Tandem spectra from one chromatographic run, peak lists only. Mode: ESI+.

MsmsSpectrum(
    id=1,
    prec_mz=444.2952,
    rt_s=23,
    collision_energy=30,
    masses=np.array([53.888, 56.264, 70.619, 71.416, 88.112, 102.128, 165.572, 168.359, 171.273, 185.720, 204.501]),
    heights=np.array([39, 37, 40, 33, 100, 46, 32, 37, 39, 39, 39])
)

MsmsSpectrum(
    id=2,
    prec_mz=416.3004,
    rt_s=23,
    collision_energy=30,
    masses=np.array([88.112, 90.962, 101.977, 119.965, 321.383]),
    heights=np.array([100, 48, 55, 47, 43])
)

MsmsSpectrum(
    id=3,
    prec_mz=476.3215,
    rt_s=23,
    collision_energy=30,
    masses=np.array([88.112, 99.044, 102.128, 333.150, 366.087]),
    heights=np.array([100, 76, 63, 47, 52])
)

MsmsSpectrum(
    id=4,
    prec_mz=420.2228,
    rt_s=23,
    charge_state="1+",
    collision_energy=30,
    masses=np.array([85.092, 88.112, 99.044, 114.071, 249.251, 331.282]),
    heights=np.array([73, 80, 100, 89, 100, 82])
)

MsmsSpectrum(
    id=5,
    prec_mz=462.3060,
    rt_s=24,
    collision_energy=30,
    masses=np.array([79.004, 88.112, 97.065, 123.081, 197.859, 227.049]),
    heights=np.array([46, 100, 39, 51, 40, 38])
)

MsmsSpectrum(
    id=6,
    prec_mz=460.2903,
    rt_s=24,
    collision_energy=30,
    masses=np.array([88.112, 95.085, 102.127, 126.132]),
    heights=np.array([100, 65, 48, 40])
)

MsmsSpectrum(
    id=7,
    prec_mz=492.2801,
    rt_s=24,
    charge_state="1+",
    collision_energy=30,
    masses=np.array([88.112, 97.065, 99.044, 369.414]),
    heights=np.array([100, 80, 58, 57])
)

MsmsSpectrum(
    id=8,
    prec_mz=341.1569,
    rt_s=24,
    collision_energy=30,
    masses=np.array([65.089, 74.001, 97.065, 209.077, 341.154]),
    heights=np.array([45, 45, 96, 64, 100])
)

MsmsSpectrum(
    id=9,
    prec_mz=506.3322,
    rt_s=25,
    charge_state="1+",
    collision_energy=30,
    masses=np.array([88.112, 97.065, 99.044, 113.409, 113.604, 173.339, 221.715, 432.635]),
    heights=np.array([100, 92, 61, 61, 47, 53, 48, 52])
)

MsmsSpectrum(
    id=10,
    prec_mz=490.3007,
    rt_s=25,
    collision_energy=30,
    masses=np.array([54.973, 88.112, 162.959, 455.874]),
    heights=np.array([28, 100, 26, 27])
)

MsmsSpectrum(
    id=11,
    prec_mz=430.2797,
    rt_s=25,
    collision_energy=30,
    masses=np.array([58.967, 72.979, 88.112, 162.179, 207.914]),
    heights=np.array([29, 28, 100, 31, 30])
)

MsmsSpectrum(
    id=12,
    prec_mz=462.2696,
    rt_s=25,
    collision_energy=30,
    masses=np.array([59.060, 88.112, 97.065, 99.044, 102.128, 152.996]),
    heights=np.array([37, 100, 35, 35, 36, 27])
)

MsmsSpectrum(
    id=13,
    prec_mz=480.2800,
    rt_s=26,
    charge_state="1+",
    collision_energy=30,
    masses=np.array([60.023, 120.153, 344.672, 458.750]),
    heights=np.array([93, 98, 89, 100])
)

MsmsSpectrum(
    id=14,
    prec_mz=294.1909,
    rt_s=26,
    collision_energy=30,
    masses=np.array([54.465, 89.705, 118.365, 156.717, 159.256, 201.834, 252.490, 259.853]),
    heights=np.array([88, 82, 82, 96, 96, 96, 100, 84])
)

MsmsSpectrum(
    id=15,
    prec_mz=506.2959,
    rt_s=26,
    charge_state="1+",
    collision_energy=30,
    masses=np.array([81.473, 88.112, 99.044, 112.009, 140.312]),
    heights=np.array([32, 100, 51, 29, 29])
)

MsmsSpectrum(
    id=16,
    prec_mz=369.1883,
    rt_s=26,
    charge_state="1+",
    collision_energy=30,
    masses=np.array([68.971, 123.042, 248.099]),
    heights=np.array([72, 100, 67])
)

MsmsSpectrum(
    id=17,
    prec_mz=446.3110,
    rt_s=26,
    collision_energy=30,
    masses=np.array([58.054, 59.060, 88.112, 88.906, 123.080, 272.943]),
    heights=np.array([31, 33, 100, 30, 32, 34])
)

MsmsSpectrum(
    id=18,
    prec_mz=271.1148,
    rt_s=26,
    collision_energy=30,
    masses=np.array([51.978, 123.631, 128.318, 137.956, 141.263, 165.547, 227.500, 271.116]),
    heights=np.array([83, 85, 78, 89, 77, 78, 78, 100])
)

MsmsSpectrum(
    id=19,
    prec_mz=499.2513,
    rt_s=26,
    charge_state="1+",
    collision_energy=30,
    masses=np.array([66.585, 123.043, 166.719, 182.254, 206.610, 277.380, 279.388]),
    heights=np.array([75, 100, 77, 82, 75, 95, 83])
)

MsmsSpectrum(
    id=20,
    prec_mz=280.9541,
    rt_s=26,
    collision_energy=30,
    masses=np.array([104.992, 111.120, 114.507, 118.805, 233.725]),
    heights=np.array([100, 15, 12, 13, 13])
)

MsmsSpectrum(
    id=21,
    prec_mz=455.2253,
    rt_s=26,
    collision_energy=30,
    masses=np.array([78.098, 120.995, 152.963, 181.017, 382.455]),
    heights=np.array([100, 96, 89, 90, 92])
)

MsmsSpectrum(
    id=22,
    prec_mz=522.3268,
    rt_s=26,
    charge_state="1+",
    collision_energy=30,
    masses=np.array([62.256, 71.042, 74.180, 82.500, 88.113, 92.300, 102.292, 105.955]),
    heights=np.array([89, 100, 84, 95, 95, 93, 99, 95])
)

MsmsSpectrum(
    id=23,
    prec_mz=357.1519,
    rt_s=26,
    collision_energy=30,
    masses=np.array([72.082, 93.883, 123.042, 209.079]),
    heights=np.array([60, 71, 100, 96])
)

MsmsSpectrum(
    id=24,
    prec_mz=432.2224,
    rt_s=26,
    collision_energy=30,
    masses=np.array([88.112, 172.880, 182.781, 259.784, 357.415]),
    heights=np.array([100, 19, 18, 21, 19])
)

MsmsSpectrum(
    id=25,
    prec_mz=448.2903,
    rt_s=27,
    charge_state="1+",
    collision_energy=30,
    masses=np.array([76.815, 88.112, 97.065, 100.350, 118.805, 135.650]),
    heights=np.array([19, 100, 20, 18, 23, 17])
)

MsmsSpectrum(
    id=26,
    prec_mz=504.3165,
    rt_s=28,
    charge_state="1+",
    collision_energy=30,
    masses=np.array([74.097, 88.112, 99.044, 102.127, 205.236, 280.813]),
    heights=np.array([29, 100, 34, 32, 29, 26])
)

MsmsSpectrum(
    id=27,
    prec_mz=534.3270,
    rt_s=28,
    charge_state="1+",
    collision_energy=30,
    masses=np.array([58.847, 61.763, 174.665, 176.921, 195.087, 222.337, 414.953]),
    heights=np.array([93, 100, 92, 92, 90, 99, 94])
)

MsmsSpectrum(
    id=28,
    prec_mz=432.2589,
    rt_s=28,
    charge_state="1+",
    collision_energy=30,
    masses=np.array([66.251, 88.112, 99.043, 155.392, 247.498, 352.014]),
    heights=np.array([22, 100, 25, 21, 24, 26])
)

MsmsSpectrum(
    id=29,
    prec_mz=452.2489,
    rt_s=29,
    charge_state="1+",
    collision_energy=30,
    masses=np.array([52.579, 58.474, 79.402, 81.661, 93.299, 107.992, 122.681, 169.728, 229.438]),
    heights=np.array([87, 75, 86, 84, 83, 100, 82, 90, 87])
)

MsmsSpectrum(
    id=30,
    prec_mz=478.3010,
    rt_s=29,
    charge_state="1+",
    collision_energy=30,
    masses=np.array([88.112, 97.065, 99.044, 123.079]),
    heights=np.array([90, 100, 97, 99])
)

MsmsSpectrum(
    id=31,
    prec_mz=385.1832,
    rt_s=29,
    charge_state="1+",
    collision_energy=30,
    masses=np.array([97.065, 106.977, 109.065, 170.898]),
    heights=np.array([100, 60, 91, 61])
)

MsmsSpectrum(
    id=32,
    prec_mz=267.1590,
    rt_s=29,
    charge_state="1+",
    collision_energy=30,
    masses=np.array([71.009, 109.065, 169.086, 267.160]),
    heights=np.array([79, 99, 100, 81])
)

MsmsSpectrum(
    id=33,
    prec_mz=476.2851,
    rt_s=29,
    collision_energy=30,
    masses=np.array([69.893, 88.028, 88.112, 94.878, 97.065, 99.044, 123.080, 183.143]),
    heights=np.array([53, 43, 100, 43, 65, 63, 58, 49])
)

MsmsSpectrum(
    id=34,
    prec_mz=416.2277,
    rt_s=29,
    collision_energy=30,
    masses=np.array([88.112, 101.059, 109.065, 212.214]),
    heights=np.array([100, 38, 36, 33])
)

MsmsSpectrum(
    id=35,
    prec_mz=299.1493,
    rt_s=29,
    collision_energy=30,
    masses=np.array([56.234, 58.422, 111.045, 136.862, 218.647]),
    heights=np.array([87, 100, 93, 90, 98])
)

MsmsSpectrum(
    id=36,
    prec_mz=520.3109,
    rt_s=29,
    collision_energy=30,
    masses=np.array([63.095, 88.112, 99.045, 171.799, 265.792, 274.963, 394.818]),
    heights=np.array([72, 100, 68, 66, 67, 68, 82])
)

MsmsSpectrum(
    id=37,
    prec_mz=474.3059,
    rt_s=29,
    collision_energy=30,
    masses=np.array([59.061, 59.731, 62.857, 88.112, 146.529, 167.743, 338.369]),
    heights=np.array([50, 36, 39, 100, 35, 39, 39])
)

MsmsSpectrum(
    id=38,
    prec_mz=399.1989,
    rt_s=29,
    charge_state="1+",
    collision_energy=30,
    masses=np.array([59.049, 107.055, 123.042, 258.866, 298.789, 375.424]),
    heights=np.array([87, 84, 89, 83, 92, 100])
)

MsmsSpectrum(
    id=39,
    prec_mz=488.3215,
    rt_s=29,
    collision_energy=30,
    masses=np.array([88.112, 151.066, 403.448, 405.459]),
    heights=np.array([100, 37, 34, 34])
)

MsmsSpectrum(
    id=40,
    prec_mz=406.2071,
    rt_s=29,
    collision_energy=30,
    masses=np.array([77.101, 81.111, 88.112, 92.069]),
    heights=np.array([85, 83, 100, 79])
)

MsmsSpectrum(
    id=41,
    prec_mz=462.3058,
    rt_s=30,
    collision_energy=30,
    masses=np.array([59.060, 88.112, 95.085, 102.127, 133.983, 182.141, 409.501]),
    heights=np.array([43, 100, 28, 54, 29, 34, 31])
)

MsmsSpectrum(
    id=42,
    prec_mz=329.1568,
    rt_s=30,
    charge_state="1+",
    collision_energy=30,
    masses=np.array([54.905, 56.071, 139.109, 172.990, 197.080, 255.119, 321.981, 329.156]),
    heights=np.array([64, 67, 69, 76, 81, 99, 75, 100])
)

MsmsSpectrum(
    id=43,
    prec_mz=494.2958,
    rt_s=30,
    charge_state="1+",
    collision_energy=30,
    masses=np.array([84.898, 95.085, 97.708, 126.443, 287.452, 300.969, 483.622]),
    heights=np.array([86, 90, 100, 100, 95, 95, 93])
)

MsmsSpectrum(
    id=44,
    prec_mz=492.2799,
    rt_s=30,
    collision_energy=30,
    masses=np.array([59.060, 68.918, 88.112, 97.064, 123.080, 171.101, 260.285, 289.703, 302.986, 402.865, 450.405]),
    heights=np.array([74, 48, 100, 58, 70, 50, 47, 50, 52, 50, 45])
)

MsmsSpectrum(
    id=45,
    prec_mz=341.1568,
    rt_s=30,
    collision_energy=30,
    masses=np.array([64.697, 101.456, 261.359, 341.154]),
    heights=np.array([51, 50, 55, 100])
)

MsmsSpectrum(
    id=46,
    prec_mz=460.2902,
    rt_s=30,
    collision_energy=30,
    masses=np.array([59.060, 91.081, 97.065, 119.085, 156.801, 257.219]),
    heights=np.array([100, 76, 76, 76, 71, 65])
)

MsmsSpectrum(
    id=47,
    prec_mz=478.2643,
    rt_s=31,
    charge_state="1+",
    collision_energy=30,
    masses=np.array([59.060, 101.059, 115.077, 151.063, 271.130, 453.220]),
    heights=np.array([100, 89, 86, 73, 74, 71])
)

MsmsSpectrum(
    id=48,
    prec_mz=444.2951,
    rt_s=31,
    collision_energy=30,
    masses=np.array([69.048, 88.112, 167.849, 341.729]),
    heights=np.array([73, 100, 74, 85])
)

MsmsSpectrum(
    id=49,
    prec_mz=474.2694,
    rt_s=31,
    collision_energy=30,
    masses=np.array([87.947, 88.112, 294.713, 298.100, 309.226, 324.147]),
    heights=np.array([40, 100, 42, 44, 49, 50])
)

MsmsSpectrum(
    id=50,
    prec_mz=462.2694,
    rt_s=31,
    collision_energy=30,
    masses=np.array([88.112, 102.128, 124.020, 160.925]),
    heights=np.array([100, 41, 39, 42])
)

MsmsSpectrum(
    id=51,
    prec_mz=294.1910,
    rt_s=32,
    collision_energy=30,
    masses=np.array([81.829, 126.614]),
    heights=np.array([94, 100])
)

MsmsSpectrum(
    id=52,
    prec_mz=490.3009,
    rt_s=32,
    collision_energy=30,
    masses=np.array([88.112, 97.064, 137.096, 142.038, 184.097, 462.203]),
    heights=np.array([100, 41, 41, 35, 38, 38])
)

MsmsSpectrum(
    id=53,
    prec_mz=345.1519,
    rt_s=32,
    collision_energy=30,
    masses=np.array([59.060, 88.112, 97.065, 104.992, 164.899, 215.911]),
    heights=np.array([100, 80, 57, 55, 56, 62])
)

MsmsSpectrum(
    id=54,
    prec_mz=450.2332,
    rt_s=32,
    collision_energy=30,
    masses=np.array([88.112, 97.065, 123.081, 259.757]),
    heights=np.array([100, 30, 29, 26])
)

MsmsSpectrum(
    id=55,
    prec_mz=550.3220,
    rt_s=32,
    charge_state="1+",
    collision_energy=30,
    masses=np.array([70.559, 123.079, 209.485, 386.539, 410.429]),
    heights=np.array([89, 100, 96, 79, 98])
)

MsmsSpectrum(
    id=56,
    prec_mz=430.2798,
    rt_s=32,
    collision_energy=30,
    masses=np.array([60.253, 88.112, 177.241, 218.710, 259.934, 274.706]),
    heights=np.array([39, 100, 36, 38, 36, 37])
)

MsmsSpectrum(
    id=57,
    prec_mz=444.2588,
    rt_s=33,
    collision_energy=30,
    masses=np.array([88.112, 115.499, 117.836]),
    heights=np.array([100, 49, 43])
)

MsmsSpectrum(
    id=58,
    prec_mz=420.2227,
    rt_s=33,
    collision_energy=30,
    masses=np.array([69.927, 88.112, 101.059, 136.865, 144.078, 337.097, 373.895]),
    heights=np.array([77, 92, 100, 71, 71, 66, 74])
)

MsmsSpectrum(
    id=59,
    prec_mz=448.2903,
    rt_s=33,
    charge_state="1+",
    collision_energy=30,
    masses=np.array([88.112, 97.065, 99.044, 146.026]),
    heights=np.array([100, 22, 24, 14])
)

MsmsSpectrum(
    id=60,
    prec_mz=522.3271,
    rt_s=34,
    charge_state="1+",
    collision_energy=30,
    masses=np.array([80.903, 97.064, 326.844, 433.247, 439.733]),
    heights=np.array([47, 100, 47, 60, 48])
)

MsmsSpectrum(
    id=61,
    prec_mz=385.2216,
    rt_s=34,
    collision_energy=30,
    masses=np.array([88.112, 97.065, 109.065, 123.042, 137.059, 183.064, 255.121]),
    heights=np.array([71, 41, 72, 100, 44, 39, 44])
)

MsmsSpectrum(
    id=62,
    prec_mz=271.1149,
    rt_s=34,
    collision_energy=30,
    masses=np.array([77.974, 82.009, 100.935, 113.058]),
    heights=np.array([100, 93, 83, 93])
)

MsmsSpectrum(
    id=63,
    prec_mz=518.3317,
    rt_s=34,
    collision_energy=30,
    masses=np.array([58.009, 59.060, 70.039, 88.112, 97.064, 99.044, 184.922, 253.154]),
    heights=np.array([41, 78, 44, 100, 63, 62, 51, 57])
)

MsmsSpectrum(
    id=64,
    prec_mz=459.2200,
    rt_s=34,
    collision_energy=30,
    masses=np.array([59.060, 123.042, 211.091, 232.270]),
    heights=np.array([100, 82, 71, 52])
)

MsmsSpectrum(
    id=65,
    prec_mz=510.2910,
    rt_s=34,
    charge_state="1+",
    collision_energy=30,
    masses=np.array([59.142, 79.013, 121.813, 306.086]),
    heights=np.array([88, 91, 88, 100])
)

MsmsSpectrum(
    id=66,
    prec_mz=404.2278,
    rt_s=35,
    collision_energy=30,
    masses=np.array([88.112, 97.065, 99.044, 101.059]),
    heights=np.array([100, 60, 43, 34])
)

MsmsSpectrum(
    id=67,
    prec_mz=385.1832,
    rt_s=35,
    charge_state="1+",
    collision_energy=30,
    masses=np.array([88.112, 89.955, 97.065, 99.044, 109.065, 123.042, 208.816, 385.183]),
    heights=np.array([60, 40, 69, 39, 59, 100, 40, 41])
)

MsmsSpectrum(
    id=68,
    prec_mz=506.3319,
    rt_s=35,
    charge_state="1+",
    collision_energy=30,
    masses=np.array([59.060, 88.112, 111.081, 113.059, 123.080, 252.202, 315.214, 330.986]),
    heights=np.array([47, 100, 26, 36, 45, 29, 28, 27])
)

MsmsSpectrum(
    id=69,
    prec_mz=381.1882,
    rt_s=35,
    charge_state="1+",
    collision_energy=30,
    masses=np.array([95.085, 109.101, 123.081, 200.884, 209.079, 240.139, 381.190]),
    heights=np.array([42, 43, 45, 40, 42, 34, 100])
)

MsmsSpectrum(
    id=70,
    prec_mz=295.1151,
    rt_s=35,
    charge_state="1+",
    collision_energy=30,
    masses=np.array([50.601, 66.732, 92.802, 123.117, 172.276, 295.117]),
    heights=np.array([15, 17, 20, 19, 17, 100])
)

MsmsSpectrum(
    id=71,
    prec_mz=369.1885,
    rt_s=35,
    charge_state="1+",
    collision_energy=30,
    masses=np.array([74.066, 115.075, 123.041, 160.877, 209.079]),
    heights=np.array([60, 78, 91, 65, 100])
)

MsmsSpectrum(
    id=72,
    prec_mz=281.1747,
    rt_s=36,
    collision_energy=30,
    masses=np.array([77.023, 88.939, 104.992, 268.009]),
    heights=np.array([13, 13, 100, 13])
)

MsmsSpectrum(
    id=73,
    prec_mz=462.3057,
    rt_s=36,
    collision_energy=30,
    masses=np.array([70.933, 88.112, 97.065, 99.044, 102.127]),
    heights=np.array([27, 100, 52, 54, 59])
)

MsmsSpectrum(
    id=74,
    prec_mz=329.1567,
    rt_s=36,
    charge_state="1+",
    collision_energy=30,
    masses=np.array([78.093, 88.112, 183.063, 255.121, 329.158]),
    heights=np.array([66, 100, 75, 75, 97])
)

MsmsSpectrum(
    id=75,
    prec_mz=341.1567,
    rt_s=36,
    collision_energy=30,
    masses=np.array([59.493, 60.092, 209.077, 341.154]),
    heights=np.array([59, 61, 50, 100])
)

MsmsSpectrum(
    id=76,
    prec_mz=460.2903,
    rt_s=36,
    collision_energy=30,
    masses=np.array([67.902, 88.112, 99.044, 349.266]),
    heights=np.array([31, 100, 37, 30])
)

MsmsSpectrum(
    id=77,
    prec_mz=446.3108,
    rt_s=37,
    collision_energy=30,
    masses=np.array([61.861, 88.112, 297.406]),
    heights=np.array([27, 100, 32])
)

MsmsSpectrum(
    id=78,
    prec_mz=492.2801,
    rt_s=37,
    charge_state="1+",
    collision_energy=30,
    masses=np.array([56.068, 57.034, 88.112, 97.065, 115.075, 123.080, 192.859, 348.107, 363.172, 403.698]),
    heights=np.array([45, 49, 72, 72, 70, 62, 48, 52, 100, 56])
)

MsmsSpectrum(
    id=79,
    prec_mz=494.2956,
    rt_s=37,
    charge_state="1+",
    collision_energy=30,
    masses=np.array([81.071, 97.064, 99.044, 284.935]),
    heights=np.array([54, 84, 100, 49])
)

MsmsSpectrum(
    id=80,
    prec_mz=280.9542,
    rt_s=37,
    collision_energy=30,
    masses=np.array([53.975, 71.989, 104.991, 188.203]),
    heights=np.array([77, 97, 100, 92])
)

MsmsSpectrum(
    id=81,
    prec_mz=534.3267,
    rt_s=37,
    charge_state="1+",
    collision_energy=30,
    masses=np.array([73.107, 88.112, 89.060, 99.044, 101.059, 123.082, 125.862, 133.086, 192.240, 215.238, 436.892]),
    heights=np.array([62, 88, 100, 70, 54, 54, 58, 61, 57, 55, 54])
)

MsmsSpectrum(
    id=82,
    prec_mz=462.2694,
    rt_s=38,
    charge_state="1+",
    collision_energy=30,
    masses=np.array([74.044, 88.112, 97.064, 99.044, 101.059, 102.128, 113.060, 119.086, 120.089, 123.081, 139.077]),
    heights=np.array([28, 100, 36, 41, 32, 43, 41, 72, 46, 43, 39])
)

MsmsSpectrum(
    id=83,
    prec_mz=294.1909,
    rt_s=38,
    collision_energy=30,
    masses=np.array([118.881, 174.186, 180.088]),
    heights=np.array([63, 67, 100])
)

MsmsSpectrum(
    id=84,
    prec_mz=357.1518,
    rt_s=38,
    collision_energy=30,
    masses=np.array([54.702, 55.143, 88.112, 89.060, 107.283, 113.059, 115.190]),
    heights=np.array([62, 67, 100, 98, 66, 80, 58])
)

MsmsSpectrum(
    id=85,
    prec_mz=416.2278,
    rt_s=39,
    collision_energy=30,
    masses=np.array([119.085, 120.089, 123.117, 135.080, 202.107, 216.122, 416.227]),
    heights=np.array([100, 56, 3, 2, 6, 6, 4])
)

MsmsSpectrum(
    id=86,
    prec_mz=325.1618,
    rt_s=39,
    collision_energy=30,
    masses=np.array([111.080, 121.065, 121.102, 123.080, 123.116, 169.085, 325.160]),
    heights=np.array([52, 56, 58, 100, 62, 76, 66])
)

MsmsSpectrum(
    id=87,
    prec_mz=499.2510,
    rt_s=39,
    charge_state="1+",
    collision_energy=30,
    masses=np.array([59.061, 124.217, 129.757, 258.587, 379.611, 413.688]),
    heights=np.array([86, 93, 87, 79, 100, 91])
)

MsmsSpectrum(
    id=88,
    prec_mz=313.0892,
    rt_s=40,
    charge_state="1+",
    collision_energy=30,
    masses=np.array([60.081, 83.119, 117.139, 138.180, 155.031, 173.067, 180.912, 181.048, 213.097, 277.144, 313.087]),
    heights=np.array([14, 13, 13, 12, 47, 16, 13, 28, 24, 28, 100])
)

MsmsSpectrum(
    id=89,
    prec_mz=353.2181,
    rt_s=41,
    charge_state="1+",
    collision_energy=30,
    masses=np.array([60.081, 76.073, 93.880, 196.071, 196.091, 213.099, 253.130, 287.240, 353.222]),
    heights=np.array([14, 12, 13, 69, 11, 46, 100, 15, 100])
)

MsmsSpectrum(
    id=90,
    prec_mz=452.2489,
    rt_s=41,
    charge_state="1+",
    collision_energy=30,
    masses=np.array([54.824, 93.615, 111.634, 133.086, 193.398, 298.201, 317.421]),
    heights=np.array([46, 47, 53, 87, 47, 100, 52])
)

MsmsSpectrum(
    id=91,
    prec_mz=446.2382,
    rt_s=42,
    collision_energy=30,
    masses=np.array([60.081, 88.112, 102.091, 102.128, 446.238]),
    heights=np.array([100, 30, 91, 66, 48])
)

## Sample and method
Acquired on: Thermo Orbitrap ID-X Tribrid
Run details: method: positive mode lipidomics, C18; run type: pooled QC; chromatography: Reversed phase; Thermo Accucore Vanquish C18+ UHPLC (100 x 2.1mm, 1.5um); material: Worms
Project: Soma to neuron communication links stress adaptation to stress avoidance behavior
